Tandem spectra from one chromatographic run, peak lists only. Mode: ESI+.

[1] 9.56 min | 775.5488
strong (>30%): 117.091 157.104 175.132 186.124 389.252 447.293 505.334 563.379 621.417 679.461 737.504
medium (5-30%): 99.082 115.076 157.121 233.176 313.199 331.210 371.240 390.255 445.282 448.296 503.319 506.340 561.359 564.383 622.420 680.466 738.505

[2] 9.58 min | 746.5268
strong (>30%): 742.999 743.503 744.840
medium (5-30%): 87.044 115.075 117.092 186.122 337.107 505.333 621.424 679.464 742.491 744.003 744.505
weak (<5%): 503.329 563.372

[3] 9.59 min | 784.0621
strong (>30%): 99.081 115.074 117.091 157.108 175.134 186.124 233.173 313.200 331.212 337.105 389.252 447.291 505.337 506.336 563.374 621.424 679.462 725.826 737.511
medium (5-30%): 87.048 371.239 448.303 503.321 561.363 619.409 622.427 680.474 738.501

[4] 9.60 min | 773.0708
strong (>30%): 115.076 117.091 157.103 175.133 186.124 233.173 331.210 389.253 447.294 505.336 563.376 621.418 679.463 737.504
medium (5-30%): 157.121 313.198 371.240 387.237 390.255 445.277 448.298 503.319 506.339 561.366 564.383 619.406 622.422 680.465

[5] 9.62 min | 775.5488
strong (>30%): 115.075 117.091 175.132 186.123 233.174 389.251 447.294 505.335 563.377 621.418 679.465 737.502
medium (5-30%): 99.081 157.104 157.121 313.200 331.211 371.240 387.237 390.254 445.279 503.321 506.339 561.363 564.380 619.404 622.422 680.465

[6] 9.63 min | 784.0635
strong (>30%): 115.075 117.091 157.103 157.121 175.132 186.124 244.166 313.198 389.251 447.297 503.316 505.334 563.378 621.418 622.424 679.461 737.511 738.510
medium (5-30%): 156.093 215.148 331.204 387.231 506.339 564.381 677.445 680.454 779.732

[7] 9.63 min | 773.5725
strong (>30%): 115.076 117.091 157.103 157.121 175.132 186.125 233.175 313.199 331.209 389.252 445.279 447.295 503.321 505.336 563.380 621.421 679.461 737.503 771.518
medium (5-30%): 387.238 448.298 506.337 561.363 564.381 619.404 622.421 738.504 772.019

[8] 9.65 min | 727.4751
strong (>30%): 725.496 725.831 727.475
medium (5-30%): 108.090 175.132 291.214 621.415 704.463 723.822 724.474
weak (<5%): 115.073 117.093 157.117 704.969 725.775

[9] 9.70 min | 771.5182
strong (>30%): 771.516
medium (5-30%): 115.076 117.090 157.105 175.133 233.175 387.238 389.252 445.278 447.291 503.317 505.338 563.373 619.407 621.420 677.451 679.466 737.504
weak (<5%): 81.032 87.046 99.081 156.096 186.121 313.204 331.210 337.103 561.362 564.381

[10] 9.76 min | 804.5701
strong (>30%): 117.091 157.120 175.133 186.125 233.175 389.251 447.293 505.333 563.380 621.420 679.460 737.505 795.543
medium (5-30%): 99.082 115.076 157.105 313.198 331.206 371.239 445.280 448.294 503.319 506.340 564.381 622.421 680.466 738.508 745.178

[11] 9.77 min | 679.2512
strong (>30%): 337.105 365.136
medium (5-30%): 338.109 366.139
weak (<5%): 367.141

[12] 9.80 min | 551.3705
strong (>30%): 551.370
medium (5-30%): 174.070 282.280
weak (<5%): 175.071 203.094 204.093 209.035 232.117 233.113 247.051 249.068 296.262 337.104 367.147 423.187 481.226 505.338

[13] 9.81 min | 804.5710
strong (>30%): 115.076 117.090 157.104 157.120 175.133 186.124 233.175 331.209 389.252 445.278 447.294 505.336 563.379 621.419 622.419 679.462 737.505 795.545
medium (5-30%): 99.081 215.146 313.199 387.238 390.255 448.295 506.338 561.362 564.384 680.467

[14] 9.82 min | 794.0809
strong (>30%): 87.045 108.087 115.075 117.091 137.107 157.122 175.132 233.175
medium (5-30%): 59.054 79.067 99.081 101.095 118.095 158.127 166.129 176.137 204.152 215.163 231.161 234.180 251.182 262.194 291.217 309.227 367.271 425.313
weak (<5%): 159.133 744.851

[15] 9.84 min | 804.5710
strong (>30%): 115.076 117.090 157.104 157.121 175.133 186.123 233.175 331.209 389.253 445.280 447.292 505.334 563.378 621.421 622.424 679.465 737.502 795.544 801.037 801.540
medium (5-30%): 215.145 313.198 387.235 448.300 503.323 506.338 680.462 738.509

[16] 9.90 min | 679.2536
strong (>30%): 337.104 365.137
medium (5-30%): 338.108 366.136 677.413
weak (<5%): 367.139

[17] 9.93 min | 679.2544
strong (>30%): 337.104 365.136
medium (5-30%): 338.109 366.140 677.417
weak (<5%): 367.144

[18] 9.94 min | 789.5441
strong (>30%): 786.015 786.521
medium (5-30%): 108.086 115.076 117.091 145.085 157.122 166.131 175.133 200.122 233.175 417.244 475.294 763.000 785.519 787.024 787.534 788.026
weak (<5%): 87.045 251.183 337.106 592.377

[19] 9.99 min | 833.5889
strong (>30%): 115.076 117.090 157.102 157.121 175.133 186.125 233.176 331.210 389.253 447.294 505.336 563.377 621.418 622.421 679.460 680.466 737.508 738.508 795.547
medium (5-30%): 99.082 215.147 313.200 387.237 448.293 506.339 561.360 564.380 830.058

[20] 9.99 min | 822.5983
strong (>30%): 99.080 108.086 115.075 117.091 137.106 157.123 175.133 233.176
medium (5-30%): 81.069 87.045 101.096 118.094 159.141 160.141 166.127 173.111 176.136 195.151 204.153 231.159 262.196 291.215 309.227 347.243 349.261 367.273 425.313 483.359

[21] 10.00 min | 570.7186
strong (>30%): 570.717
weak (<5%): 134.043 154.055 174.071 175.069 191.025 203.092 204.091 209.032 232.113 233.077 233.110 247.047 249.063 251.056 261.133 305.085 307.105 337.106 365.133 389.251 438.287 445.272 447.293 539.271

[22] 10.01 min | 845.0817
strong (>30%): 845.085
medium (5-30%): 843.574
weak (<5%): 117.092 157.102 175.135 186.125 215.145 337.106 389.253 447.293 448.289 505.334 563.379 621.429 622.420 679.475 735.483 737.506 738.501 795.543 796.551 842.571

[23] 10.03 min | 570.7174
strong (>30%): 570.719
medium (5-30%): 174.071 232.114
weak (<5%): 99.079 154.051 155.079 175.070 175.130 176.071 183.076 203.093 207.014 209.034 233.111 249.056 261.137 337.102 365.146 367.144 438.287 481.233 505.339 563.385

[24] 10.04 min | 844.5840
strong (>30%): 844.582
weak (<5%): 117.091 157.103 175.133 186.124 215.144 233.173 235.167 337.104 389.255 390.259 447.296 503.323 505.339 506.337 563.372 564.371 621.414 622.416 679.463 680.460 737.505 738.510 795.542 796.537 842.101 842.563 842.608

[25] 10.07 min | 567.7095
strong (>30%): 174.073 175.072 203.093 232.113 249.064 261.134 282.280 310.312
medium (5-30%): 155.077 307.103 365.154 380.748 539.272 565.335 565.566

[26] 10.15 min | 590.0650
strong (>30%): 590.065
weak (<5%): 174.074 261.136 447.298 481.234 559.026 587.548

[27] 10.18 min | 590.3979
strong (>30%): 590.400
weak (<5%): 155.078 174.073 175.071 175.134 203.095 204.092 232.114 233.112 249.069 313.198 365.143 380.236 389.254 409.268 447.294 448.298 483.236 505.338 539.283 559.010 563.375 588.731

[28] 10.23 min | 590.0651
strong (>30%): 590.066
weak (<5%): 115.077 117.091 155.077 174.072 175.068 203.093 204.091 232.114 233.108 249.061 261.133 262.137 290.156 307.106 331.207 380.245 387.232 389.251 409.261 423.193 438.285 467.309 481.223 505.337 539.273 559.016 563.378

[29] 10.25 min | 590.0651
strong (>30%): 590.065
weak (<5%): 115.076 117.091 174.072 175.069 183.077 203.093 204.090 232.112 233.108 247.046 249.061 261.135 290.158 307.102 313.197 365.143 380.249 389.258 409.263 438.290 447.295 481.236 503.324 505.337 539.278 563.378

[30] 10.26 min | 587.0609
strong (>30%): 117.090 174.072 203.089 232.113 249.064 380.748 389.249 447.293 558.015
medium (5-30%): 155.075 175.069 175.134 186.127 233.113 251.061 261.133 262.133 305.089 337.103 365.145 381.246 390.251 438.798 448.298 467.811 475.990 505.333 564.381

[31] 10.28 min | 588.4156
strong (>30%): 232.113 558.020 586.050
medium (5-30%): 117.091 155.079 157.104 174.072 175.068 175.135 203.091 204.090 233.110 247.048 249.062 261.138 313.196 329.190 371.246 380.247 393.971 423.193 447.293 467.311 475.990 505.335 559.023 563.376 564.367

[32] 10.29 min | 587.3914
strong (>30%): 475.993 558.016
medium (5-30%): 87.046 117.094 155.081 174.069 175.068 203.093 204.089 232.117 233.111 249.062 261.129 307.103 331.204 371.247 380.249 389.260 390.257 409.263 413.976 438.792 447.284 505.336 526.857

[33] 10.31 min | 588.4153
strong (>30%): 117.090 203.092 232.114 261.131 475.998 558.016 586.048
medium (5-30%): 115.078 174.068 175.139 204.089 233.114 249.069 313.195 328.187 389.252 409.272 447.298 525.349 559.015

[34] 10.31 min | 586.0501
strong (>30%): 117.091 174.072 232.116 351.225 380.247 409.267 438.288 438.792 447.293 467.309 467.811 496.333 505.333 525.353 558.019 563.379 586.051
medium (5-30%): 175.131 203.093 261.135 322.203 331.208 351.729 371.239 380.750 389.245 496.829 554.385

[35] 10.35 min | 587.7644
strong (>30%): 87.045 117.091 558.019
medium (5-30%): 99.080 108.086 115.075 155.086 157.126 175.132 203.096 233.174 337.105 476.000 559.020 586.043

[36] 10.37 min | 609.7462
strong (>30%): 609.746
weak (<5%): 115.075 117.089 155.076 174.070 175.134 261.128 307.109 351.233 380.250 389.252 409.268 447.302 496.330 505.340 525.347 561.360 597.310

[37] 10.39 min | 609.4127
strong (>30%): 609.412
weak (<5%): 99.081 117.092 155.077 174.072 175.071 175.132 186.124 203.095 209.032 232.113 234.114 291.156 307.105 313.197 351.227 365.139 380.244 389.244 438.283 447.301 467.316 496.326 503.323 505.334 563.381

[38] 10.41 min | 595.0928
strong (>30%): 87.045 108.086 115.076 117.092 137.107 157.121 175.133 233.175 389.253 447.294 505.335 563.378
medium (5-30%): 99.081 166.129 186.121 291.214 313.192 331.210 371.239 387.233 390.251 429.280 445.279 448.298 487.322 503.314 506.335 564.383

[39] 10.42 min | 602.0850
strong (>30%): 117.092 175.133 186.122 313.201 331.210 351.223 371.239 380.245 380.746 389.252 409.266 409.768 438.289 438.789 447.290 467.308 496.333 496.832 505.336 563.376
medium (5-30%): 115.078 157.105 203.094 342.219 467.813 487.322 503.322 554.369

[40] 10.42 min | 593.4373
strong (>30%): 87.045 108.086 115.076 117.091 137.107 157.121 166.128 175.132 233.174 389.253 447.293 505.334 563.377
medium (5-30%): 99.080 186.123 195.148 291.219 313.198 331.207 371.242 390.254 429.280 445.273 448.298 503.319 506.341 564.381 590.388

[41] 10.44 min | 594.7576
strong (>30%): 87.045 108.086 115.076 117.091 137.106 175.133 389.252 447.293 505.336 563.380
medium (5-30%): 79.066 81.032 99.081 157.122 166.127 186.124 233.174 313.199 331.209 371.239 387.240 429.279 445.274 448.297 487.326 506.340 561.360 564.380

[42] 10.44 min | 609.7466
strong (>30%): 609.746
weak (<5%): 115.077 117.092 174.072 175.069 175.092 175.132 203.094 204.091 209.030 232.114 233.112 251.057 313.199 331.208 380.244 387.236 389.254 409.265 438.289 438.786 447.293 448.302 467.308 467.810 481.226 505.326 563.384

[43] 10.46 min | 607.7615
strong (>30%): 117.091 155.076 174.072 175.068 175.132 203.090 209.032 232.112 249.063 290.155 389.254 409.267 438.285 447.296 505.336 506.338 539.275 563.382
medium (5-30%): 143.046 261.133 307.104 331.205 342.219 351.223 380.248 438.788 467.812 597.315

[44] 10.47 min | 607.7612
strong (>30%): 99.081 117.092 155.079 174.072 175.072 175.133 183.083 186.124 203.091 232.112 233.174 249.065 261.129 331.211 380.245 389.250 409.264 429.282 438.290 447.295 467.810 496.335 505.339 506.332 563.367
medium (5-30%): 157.107 209.030 307.107

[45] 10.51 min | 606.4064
strong (>30%): 87.044 115.074 155.078 174.073 175.068 175.131 203.092 232.114 233.113 249.058 331.210 351.224 371.242 380.739 389.253 390.250 400.262 409.268 438.287 439.292 447.288 448.296 467.308 496.335 505.335 506.342 563.375
medium (5-30%): 233.173

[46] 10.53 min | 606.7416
strong (>30%): 115.073 117.090 155.078 156.079 174.071 175.132 203.092 204.086 232.112 233.176 261.136 262.133 351.225 365.134 389.247 390.262 409.268 438.285 447.295 503.315 563.373 604.416
medium (5-30%): 157.119 291.151 380.254 387.239 496.831 505.324

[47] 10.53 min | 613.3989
strong (>30%): 609.748 610.081 610.416
medium (5-30%): 108.086 117.087 175.131 609.402 610.747 611.383
weak (<5%): 137.105 331.213 447.292 563.387

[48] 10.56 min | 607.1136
strong (>30%): 87.044 99.081 108.086 115.073 117.092 157.123 175.133 232.115 233.175 505.332
medium (5-30%): 159.140 174.072 175.067 203.099 233.109 249.063 380.742 389.247 438.292 447.297

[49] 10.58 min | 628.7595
strong (>30%): 628.760
weak (<5%): 115.077 157.107 157.127 174.071 175.131 186.127 203.090 232.115 233.181 311.180 365.150 379.240 380.248 389.250 409.273 438.282 445.272 447.298 467.306 496.331 496.830 505.334 525.353 539.280 563.378 564.386 621.420

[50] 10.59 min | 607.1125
strong (>30%): 99.082 108.085 115.077 117.092 175.134
medium (5-30%): 59.054 87.046 97.065 101.097 157.120 203.093 233.171 496.833

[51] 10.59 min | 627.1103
strong (>30%): 624.034
medium (5-30%): 389.251 542.011 560.019 623.030 625.035
weak (<5%): 232.111 563.380 621.428

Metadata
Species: Homo sapiens
Mass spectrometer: maXis
Preparation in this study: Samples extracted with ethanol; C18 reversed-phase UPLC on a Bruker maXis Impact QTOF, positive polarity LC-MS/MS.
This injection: method: C18 RP-UPLC maXis Impact positive mode; material: skin swab; clinical group: healthy late preterm infant
